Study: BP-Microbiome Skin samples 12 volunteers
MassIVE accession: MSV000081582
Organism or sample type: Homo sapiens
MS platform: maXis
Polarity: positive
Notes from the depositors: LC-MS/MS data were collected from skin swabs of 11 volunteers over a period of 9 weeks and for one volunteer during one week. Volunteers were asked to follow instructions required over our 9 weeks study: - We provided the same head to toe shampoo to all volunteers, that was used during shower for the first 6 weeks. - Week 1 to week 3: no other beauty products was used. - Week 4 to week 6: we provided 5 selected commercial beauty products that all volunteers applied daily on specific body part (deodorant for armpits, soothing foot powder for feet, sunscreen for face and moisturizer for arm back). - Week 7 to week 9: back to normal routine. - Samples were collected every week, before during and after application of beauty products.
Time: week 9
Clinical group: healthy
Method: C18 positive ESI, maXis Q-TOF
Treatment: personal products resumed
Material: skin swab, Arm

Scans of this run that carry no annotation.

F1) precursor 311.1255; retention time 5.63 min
# Mass,Rel. Int.
101.056,38
113.060,44
137.057,47
142.939,75
189.111,39
207.150,30
217.097,52
267.194,18
291.204,33
291.241,32
292.688,44
308.909,23
309.129,35
311.128,100

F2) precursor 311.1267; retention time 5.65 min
# Mass,Rel. Int.
142.938,86
144.982,17
155.108,28
158.121,13
160.950,43
163.073,35
177.131,39
180.109,40
189.122,37
191.096,49
214.772,4
268.259,40
291.187,20
293.161,40
293.250,40
294.224,40
295.139,47
295.187,47
295.224,38
309.115,34
309.206,35
311.128,100

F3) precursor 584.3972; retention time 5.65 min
# Mass,Rel. Int.
114.068,45
143.106,49
227.060,23
238.196,43
251.155,27
269.127,26
284.187,100
285.185,36
289.132,32
290.126,24
301.253,32
309.227,34
337.099,27
339.256,24
343.247,32
345.066,30
359.132,33
362.228,30
375.029,24
376.211,35
385.316,47
403.247,23
413.079,49
425.224,30
431.531,23
432.242,30
444.285,30
478.361,25
533.308,27
533.340,28
547.323,57
549.353,24
564.317,31
571.337,24
581.352,31
582.386,29

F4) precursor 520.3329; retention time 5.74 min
# Mass,Rel. Int.
99.077,20
140.077,46
181.100,25
184.073,100
185.082,38
187.118,34
187.151,34
231.116,20
235.128,28
235.180,33
257.212,20
263.205,29
265.853,20
298.149,26
311.216,22
319.157,24
333.198,29
364.217,28
390.936,26
442.770,26
468.306,33
473.859,36
482.326,37
485.352,25
498.481,42
498.513,41
502.338,23
505.864,19
506.311,27
506.826,27
517.308,28
518.180,34
518.275,24
518.308,27
518.346,25
520.337,22

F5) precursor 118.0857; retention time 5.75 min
# Mass,Rel. Int.
95.027,4
118.086,100

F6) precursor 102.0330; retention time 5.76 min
# Mass,Rel. Int.
79.018,54
88.024,100
97.025,63

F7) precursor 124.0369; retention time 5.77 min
# Mass,Rel. Int.
105.001,98
110.032,100
118.910,10

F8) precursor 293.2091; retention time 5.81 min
# Mass,Rel. Int.
91.058,86
95.068,90
99.046,85
121.060,75
151.113,100
159.117,63
187.110,59
206.892,10
239.231,29
250.937,58
257.135,68
257.196,85
270.208,27
275.261,76

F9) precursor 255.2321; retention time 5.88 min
# Mass,Rel. Int.
95.087,86
109.100,88
121.099,81
122.931,74
125.136,94
127.071,58
135.110,89
139.111,64
163.879,28
167.143,40
168.116,71
195.165,25
214.007,71
237.129,46
237.225,100
238.223,72

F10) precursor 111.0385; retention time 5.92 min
# Mass,Rel. Int.
76.111,5
79.020,59
88.018,76
99.011,58
100.049,63
109.035,100
111.038,54

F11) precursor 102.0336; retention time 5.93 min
# Mass,Rel. Int.
79.017,45
83.082,48
88.023,100
91.030,55
97.028,60
99.862,27
100.031,21

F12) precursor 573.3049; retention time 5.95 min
# Mass,Rel. Int.
111.084,39
153.089,61
176.119,27
180.179,29
183.139,30
201.123,42
227.194,27
230.125,30
245.121,32
265.147,26
273.226,29
279.229,35
289.226,30
293.097,41
313.271,100
314.266,35
315.149,25
317.213,28
360.165,40
384.239,34
387.234,26
391.242,34
396.224,30
425.137,34
425.297,39
450.255,25
457.213,26
462.178,28
501.313,25
529.267,25
536.338,29
540.503,42
551.097,30
555.298,47
556.317,36
571.342,83

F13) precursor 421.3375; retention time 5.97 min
# Mass,Rel. Int.
99.046,36
134.010,38
137.092,36
187.105,39
195.171,42
208.138,37
230.077,19
241.011,52
260.943,22
265.060,34
287.235,25
288.997,25
291.194,31
292.811,23
293.025,25
295.881,33
312.188,27
318.282,23
320.294,26
327.029,29
336.388,36
341.038,36
341.273,40
343.215,34
349.229,26
351.126,26
357.134,23
364.346,36
367.220,27
375.241,42
376.860,26
387.155,36
405.159,100
405.246,33
406.167,30
410.896,26

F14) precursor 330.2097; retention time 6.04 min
# Mass,Rel. Int.
75.024,52
136.019,22
148.122,40
149.058,100
150.067,37
169.189,33
170.202,34
171.012,44
196.860,57
217.132,51
249.271,53
261.161,64
269.959,36
295.023,5
308.968,30
311.261,15
313.028,43
313.211,41
315.114,50
318.376,5

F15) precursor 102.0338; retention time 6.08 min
# Mass,Rel. Int.
79.018,69
97.026,100
99.095,9

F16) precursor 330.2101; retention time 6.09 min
# Mass,Rel. Int.
91.051,25
97.063,44
113.136,29
125.033,26
144.086,47
148.810,29
149.059,100
151.147,36
153.124,39
170.158,29
188.069,37
189.111,11
240.111,42
241.950,4
249.256,23
263.932,33
267.165,17
293.175,31
297.247,34
297.274,35
308.068,40
311.314,27
313.187,33

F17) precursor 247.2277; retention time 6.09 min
# Mass,Rel. Int.
89.060,47
107.074,100
112.992,19
124.084,51
211.071,45
212.144,40
214.047,26
239.096,23
247.226,19

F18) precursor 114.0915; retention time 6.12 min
# Mass,Rel. Int.
97.062,23
114.091,100

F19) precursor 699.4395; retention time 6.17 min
# Mass,Rel. Int.
122.070,28
149.092,19
173.122,21
186.100,21
227.128,26
237.190,18
265.115,21
275.171,19
285.096,18
311.212,19
317.128,18
329.207,19
331.197,18
332.218,21
337.102,18
338.970,18
344.161,19
391.258,20
399.170,18
410.235,18
439.159,18
486.364,22
491.132,20
493.346,20
509.281,19
552.371,20
567.400,22
586.533,18
644.477,18
663.398,18
665.340,18
665.468,21
667.840,19
679.444,19
682.442,21
699.438,100

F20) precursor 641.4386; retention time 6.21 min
# Mass,Rel. Int.
118.971,38
137.130,100
140.064,34
161.054,32
187.102,38
219.167,35
227.203,36
229.089,45
247.142,30
275.171,37
277.157,30
309.167,33
334.149,29
336.318,38
365.139,32
371.162,38
373.217,41
379.167,31
393.337,28
409.161,37
419.337,50
427.432,27
488.352,40
507.125,34
521.329,29
530.351,34
561.383,34
563.302,31
571.237,34
579.415,35
586.947,30
587.236,30
596.381,27
624.439,28
627.478,30
639.245,35

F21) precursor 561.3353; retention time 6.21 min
# Mass,Rel. Int.
163.114,83
164.993,64
191.107,100
205.040,69
205.114,64
217.214,55
239.172,60
245.139,55
245.220,53
246.146,68
251.199,73
253.216,58
275.125,65
276.925,53
299.248,64
341.250,56
348.831,66
352.270,55
355.284,53
356.379,69
363.257,60
372.158,59
373.290,61
403.211,64
435.301,55
444.243,65
449.315,59
461.204,61
508.411,50
517.714,64
525.370,84
525.441,89
545.354,75
553.367,55
558.185,58
559.096,66

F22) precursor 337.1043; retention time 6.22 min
# Mass,Rel. Int.
95.084,50
133.088,31
144.095,40
191.019,44
203.112,25
205.191,38
226.210,36
226.949,27
265.170,46
292.882,31
313.929,5
321.241,40
322.221,24
335.047,53
337.103,100

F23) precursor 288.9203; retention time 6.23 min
# Mass,Rel. Int.
92.948,51
95.086,39
97.112,42
173.124,36
197.192,100
199.165,48
238.238,48
245.223,9
248.879,44
251.231,41
253.220,58
255.229,69
271.235,48

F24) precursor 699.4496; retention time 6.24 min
# Mass,Rel. Int.
101.059,45
105.031,30
163.074,100
164.075,24
167.109,35
241.913,25
288.918,27
289.175,34
305.095,29
343.161,38
344.176,29
351.413,29
356.282,27
359.233,24
366.136,34
371.148,28
419.272,27
429.201,26
464.352,42
465.282,23
487.237,23
503.300,29
513.295,31
546.333,28
558.363,34
587.303,40
588.089,29
597.075,27
602.109,37
605.420,34
639.382,37
649.914,44
682.467,25
687.995,29
697.271,25
699.440,48

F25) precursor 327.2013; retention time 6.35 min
# Mass,Rel. Int.
91.051,55
95.084,36
123.118,46
137.104,50
163.099,50
172.168,25
213.071,69
249.184,32
257.161,40
281.279,33
282.107,40
285.281,26
294.218,19
307.232,48
310.301,29
319.178,38
327.198,100

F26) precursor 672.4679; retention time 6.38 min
# Mass,Rel. Int.
85.063,55
122.033,49
125.095,44
153.096,80
154.094,56
156.100,40
167.083,44
173.135,49
201.162,39
209.131,44
235.158,48
247.260,39
262.274,44
267.231,100
289.216,54
312.229,44
313.232,41
318.180,42
330.335,47
344.149,44
344.226,47
344.290,52
345.217,38
349.173,38
355.209,58
365.135,60
371.173,48
376.215,40
389.294,53
419.186,38
463.328,49
485.277,41
547.323,38
631.367,54
670.266,43
670.339,45

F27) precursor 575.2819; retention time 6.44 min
# Mass,Rel. Int.
116.068,9
163.086,19
181.119,9
193.090,8
239.080,11
239.144,11
245.149,10
256.826,16
277.816,12
279.153,12
290.214,13
296.123,13
301.163,13
303.188,9
329.243,9
333.201,9
335.076,9
336.125,12
337.749,11
363.223,9
365.143,9
367.132,15
369.230,8
393.317,8
397.230,9
425.338,9
438.184,8
455.310,10
457.340,10
496.400,13
499.379,10
517.374,8
572.297,13
572.397,12
573.300,11
575.281,100

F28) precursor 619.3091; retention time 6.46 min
# Mass,Rel. Int.
115.077,7
140.069,8
189.111,6
224.124,8
229.074,8
249.114,6
249.146,8
265.944,6
277.176,7
279.239,7
291.163,7
291.940,5
293.219,8
294.917,5
318.205,6
320.226,8
338.119,5
341.206,6
350.887,6
351.957,6
401.250,8
413.827,6
427.366,8
447.257,7
471.317,6
499.355,7
500.361,5
509.307,7
523.237,6
540.438,6
575.163,8
590.333,8
601.362,6
617.108,6
617.424,6
619.311,100

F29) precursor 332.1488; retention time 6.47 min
# Mass,Rel. Int.
91.056,26
121.099,30
137.097,21
149.057,100
150.054,34
151.093,25
215.031,14
215.081,20
220.207,25
240.264,39
249.799,31
251.042,22
253.210,22
264.865,33
270.927,25
273.186,17
275.184,21
313.306,18

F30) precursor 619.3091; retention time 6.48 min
# Mass,Rel. Int.
117.086,12
167.101,7
203.112,15
216.176,8
221.114,8
239.083,15
239.105,11
256.100,8
265.111,8
282.214,8
289.240,12
293.032,9
294.866,11
309.230,9
317.190,10
319.224,15
325.223,7
342.284,10
351.260,10
397.250,10
451.302,10
477.987,8
481.305,8
499.358,19
500.370,7
503.296,8
515.360,11
521.393,9
532.262,9
539.347,13
539.404,9
577.837,9
599.064,12
601.456,9
605.069,9
619.308,100

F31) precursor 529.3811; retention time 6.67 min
# Mass,Rel. Int.
89.058,75
133.086,71
134.088,41
146.094,38
149.130,38
177.115,78
199.124,42
221.141,40
239.141,38
241.113,37
243.151,78
261.155,44
265.166,44
275.161,40
295.696,41
302.285,76
315.191,37
317.026,40
336.253,41
362.235,41
375.722,44
417.243,42
423.770,41
428.258,56
429.316,43
436.768,41
437.265,57
439.263,39
492.949,41
512.351,71
519.026,44
520.869,100
521.366,76
521.871,85
522.910,44
524.352,55

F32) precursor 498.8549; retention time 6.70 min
# Mass,Rel. Int.
85.100,41
89.062,97
102.068,43
111.081,52
117.095,38
133.084,100
165.089,40
177.112,76
201.109,52
221.137,77
221.168,41
261.200,32
278.283,33
292.225,47
296.698,37
301.270,34
330.247,39
359.200,41
360.984,32
385.183,32
399.266,45
406.250,37
416.720,43
427.239,32
429.160,31
433.189,32
434.191,36
441.317,35
442.268,39
451.204,43
465.291,39
469.796,55
480.176,36
485.347,48
491.847,39
497.352,41

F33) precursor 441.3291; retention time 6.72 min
# Mass,Rel. Int.
83.084,19
89.058,34
102.065,25
124.082,31
133.084,33
140.020,18
140.064,18
146.095,24
151.096,19
166.088,23
177.113,48
177.147,24
178.119,32
199.128,40
210.116,26
221.139,30
243.154,42
291.740,24
292.236,22
333.183,19
340.204,100
340.711,24
348.723,38
349.220,22
351.203,41
386.194,20
391.412,20
397.252,23
415.266,19
432.815,38
433.312,44
433.824,59
435.290,74
435.797,23
436.298,22
441.326,25

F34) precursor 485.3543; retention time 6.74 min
# Mass,Rel. Int.
80.947,38
89.059,72
113.129,69
117.094,40
124.084,40
133.086,72
177.114,34
189.125,38
199.129,41
208.141,36
210.116,60
221.146,44
223.164,40
228.121,37
287.178,42
292.233,90
314.754,48
317.734,42
325.255,36
353.159,43
375.237,35
384.225,38
384.735,37
392.741,37
393.195,50
395.227,76
448.372,35
459.284,36
465.840,39
466.372,38
476.838,100
477.337,83
477.870,38
477.953,46
479.328,42
485.351,42

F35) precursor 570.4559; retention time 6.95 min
# Mass,Rel. Int.
89.059,42
99.113,18
107.066,21
113.127,18
127.109,17
127.143,15
131.069,20
133.085,91
134.085,20
137.095,17
149.094,25
177.108,62
178.116,18
181.103,20
181.194,15
195.121,15
225.923,24
235.101,18
239.154,16
247.986,17
265.850,17
266.168,15
283.173,15
335.182,16
359.177,16
397.151,15
427.195,30
457.353,15
466.376,19
529.340,16
535.362,17
553.433,60
554.437,48
555.453,15
568.395,20
570.455,100

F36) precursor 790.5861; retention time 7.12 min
# Mass,Rel. Int.
81.068,30
89.058,30
109.104,29
177.110,27
221.137,35
226.958,28
292.039,18
313.221,28
343.251,26
403.279,19
426.314,19
448.250,25
457.319,23
462.169,27
477.322,26
485.050,18
492.301,25
511.342,20
548.323,19
551.334,19
557.250,18
559.721,37
608.334,21
621.412,27
631.389,18
647.246,26
649.392,25
674.039,23
713.745,18
729.504,22
730.406,18
741.775,23
773.560,32
783.545,20
788.449,19
790.596,100

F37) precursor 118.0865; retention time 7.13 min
# Mass,Rel. Int.
117.071,14
118.085,100
118.196,5
118.415,7

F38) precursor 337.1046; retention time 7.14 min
# Mass,Rel. Int.
74.880,27
150.008,20
193.115,37
196.866,33
250.164,27
263.825,10
267.122,21
278.923,15
303.299,34
319.274,27
319.302,20
335.247,35
335.291,23
337.107,100

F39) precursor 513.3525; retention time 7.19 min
# Mass,Rel. Int.
87.042,33
89.055,26
117.086,30
133.093,22
189.043,23
208.178,27
221.108,32
233.169,31
239.126,29
255.228,58
289.199,25
327.198,39
330.203,18
356.136,26
360.184,41
397.211,39
400.219,19
405.314,47
411.308,23
414.321,19
425.314,28
430.248,21
435.368,56
436.289,23
436.410,25
453.298,24
455.289,22
458.361,28
462.277,26
494.058,26
495.283,24
495.385,36
496.886,35
511.289,32
511.334,24
513.348,100

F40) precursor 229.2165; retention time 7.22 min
# Mass,Rel. Int.
75.049,13
83.049,14
89.058,15
103.072,13
109.100,15
111.079,6
122.090,16
131.106,16
140.119,19
154.134,12
160.137,11
163.129,11
166.029,12
170.976,7
175.155,18
184.891,19
189.910,12
190.127,17
210.153,20
211.091,16
229.219,100
